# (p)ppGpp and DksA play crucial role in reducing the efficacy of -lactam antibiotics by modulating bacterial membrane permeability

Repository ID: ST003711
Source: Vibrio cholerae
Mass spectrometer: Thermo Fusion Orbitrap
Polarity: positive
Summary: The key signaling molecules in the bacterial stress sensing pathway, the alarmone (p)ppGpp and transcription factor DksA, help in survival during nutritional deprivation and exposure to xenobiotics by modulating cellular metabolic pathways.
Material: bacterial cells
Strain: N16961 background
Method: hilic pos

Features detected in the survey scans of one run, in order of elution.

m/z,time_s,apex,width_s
117.091,413,7.0e4,215
103.075,413,5.9e4,137
163.133,413,5.3e4,101
149.023,413,3.1e4,99
344.743,413,2.3e4,28
289.274,413,2.3e4,128
346.740,413,2.2e4,27
234.834,413,2.0e4,32
96.922,413,1.7e4,28
272.808,413,1.7e4,28
328.769,413,1.3e4,25
141.164,413,1.3e4,60
336.691,413,1.3e4,18
418.676,413,1.2e4,23
364.733,413,1.1e4,14
283.224,413,1.0e4,34
195.123,413,9.9e3,37
280.162,413,9.9e3,124
436.647,413,9.9e3,25
246.784,413,9.8e3,14
556.606,413,7.7e3,18
123.092,413,7.3e3,36
176.093,413,7.2e3,32
192.069,413,7.0e3,7
99.117,413,6.8e3,36
98.975,413,6.3e3,32
189.069,413,6.3e3,9
284.295,413,6.1e3,23
504.655,413,6.0e3,14
290.813,413,5.8e3,23
279.093,415,5.2e4,216
667.229,415,4.4e4,7
129.102,415,1.6e4,16
199.169,415,1.5e4,87
107.070,415,1.5e4,51
287.222,415,1.4e4,62
262.758,415,1.3e4,20
158.096,415,1.0e4,246
649.219,415,9.4e3,7
217.107,415,9.0e3,55
116.017,415,8.8e3,51
338.688,415,8.3e3,18
546.653,415,7.2e3,16
438.645,415,6.3e3,23
212.842,415,5.9e3,21
705.185,416,8.3e4,7
191.103,416,6.7e4,11
128.071,416,3.7e4,11
146.165,416,1.7e4,37
292.793,416,1.7e4,23
779.118,416,1.5e4,7
297.240,416,1.4e4,41
229.059,416,1.3e4,7
420.673,416,1.3e4,21
89.107,416,1.1e4,20
320.717,416,1.0e4,21
302.751,416,9.7e3,14
244.787,416,9.6e3,23
267.014,416,9.4e3,7
366.725,416,8.6e3,20
213.207,416,7.8e3,34
218.860,416,7.5e3,25
364.712,416,7.4e3,25
318.720,416,7.2e3,11
402.702,416,6.8e3,21
125.107,416,5.9e3,32
144.928,418,2.2e4,20
127.123,418,2.1e4,103
310.764,418,1.6e4,23
226.821,418,1.4e4,18
382.699,418,1.2e4,21
264.253,418,1.2e4,48
404.699,418,8.1e3,20
294.790,418,7.7e3,16
309.247,418,7.3e3,34
236.832,418,6.5e3,20
322.714,418,6.0e3,11
288.782,420,1.9e4,34
247.227,420,1.5e4,74
292.798,420,9.7e3,16
250.865,420,9.5e3,20
205.086,420,9.2e3,44
306.300,420,8.7e3,48
188.825,420,8.6e3,20
366.731,420,8.0e3,14
264.756,420,7.7e3,20
402.668,420,7.6e3,11
282.840,420,7.5e3,14
153.127,420,7.5e3,36
334.790,420,7.5e3,20
386.741,420,7.1e3,30
324.740,422,4.1e4,11
326.738,422,3.3e4,7
242.795,422,2.6e4,20
424.697,422,2.0e4,7
380.707,422,1.9e4,12
290.800,422,1.9e4,18
244.792,422,1.9e4,27
398.673,422,1.6e4,16
400.671,422,1.6e4,9
372.746,422,1.6e4,9
426.694,422,1.4e4,11
196.952,422,1.4e4,19
139.148,422,9.4e3,43
434.747,422,9.0e3,11
231.099,423,7.6e4,12
638.701,423,5.6e4,9
388.720,423,4.9e4,11
450.720,423,4.4e4,11
308.772,423,4.4e4,11
350.764,423,4.4e4,11
676.657,423,3.8e4,9
168.862,423,3.6e4,11
390.718,423,3.5e4,11
352.762,423,3.3e4,11
169.037,423,3.2e4,12
612.677,423,3.2e4,11
550.677,423,3.1e4,11
478.742,423,3.0e4,9
452.718,423,2.8e4,11
650.633,423,2.7e4,9
552.674,423,2.3e4,9
712.633,423,1.9e4,7
586.653,423,1.7e4,9
382.705,423,1.7e4,12
578.699,423,1.5e4,9
312.808,423,1.3e4,11
310.770,423,1.3e4,9
476.744,425,6.9e4,9
234.840,425,5.4e4,11
414.744,425,5.3e4,11
79.990,425,4.3e4,11
378.786,425,4.0e4,9
674.677,425,3.9e4,9
370.754,425,3.9e4,9
252.805,425,3.4e4,11
576.701,425,3.3e4,9
278.830,425,3.2e4,9
294.929,425,3.1e4,11
614.675,425,2.7e4,9
640.699,425,2.6e4,9
512.721,425,2.3e4,9
416.742,425,2.2e4,9
812.589,425,1.9e4,7
538.745,425,1.8e4,9
514.700,425,1.8e4,9
678.655,425,1.7e4,9
453.168,425,1.6e4,12
372.752,425,1.6e4,7
317.115,425,1.4e4,12
124.923,427,8.8e4,9
474.765,427,8.5e4,9
271.131,427,8.5e4,12
428.796,427,8.1e4,7
266.839,427,8.0e4,9
474.784,427,7.6e4,7
276.850,427,7.4e4,7
138.919,427,7.3e4,11
140.936,427,7.2e4,9
570.782,427,6.9e4,7
570.763,427,6.8e4,7
418.854,427,6.4e4,9
670.719,427,6.2e4,7
532.825,427,6.2e4,7
304.863,427,6.2e4,7
388.861,427,6.2e4,7
376.807,427,5.9e4,7
634.742,427,5.8e4,7
608.718,427,5.8e4,7
516.831,427,5.6e4,5
350.783,427,5.6e4,9
456.791,427,5.3e4,7
114.894,427,5.3e4,12
672.698,427,4.9e4,7
414.762,427,4.9e4,9
294.880,427,4.9e4,7
336.872,427,4.8e4,7
534.786,427,4.6e4,7
446.762,427,4.6e4,7
572.742,427,4.6e4,7
634.761,427,4.4e4,7
476.763,427,4.1e4,7
614.808,427,4.0e4,5
406.827,427,4.0e4,9
278.866,427,3.9e4,7
194.905,427,3.9e4,7
336.853,427,3.8e4,7
636.722,427,3.6e4,7
510.742,427,3.5e4,7
434.830,427,3.5e4,9
268.837,427,3.4e4,9
534.805,427,3.1e4,7
289.141,427,3.0e4,11
448.741,427,3.0e4,9
210.873,427,3.0e4,9
483.076,427,2.9e4,12
574.721,427,2.7e4,7
674.696,427,2.6e4,7
616.788,427,2.4e4,7
116.891,427,2.3e4,9
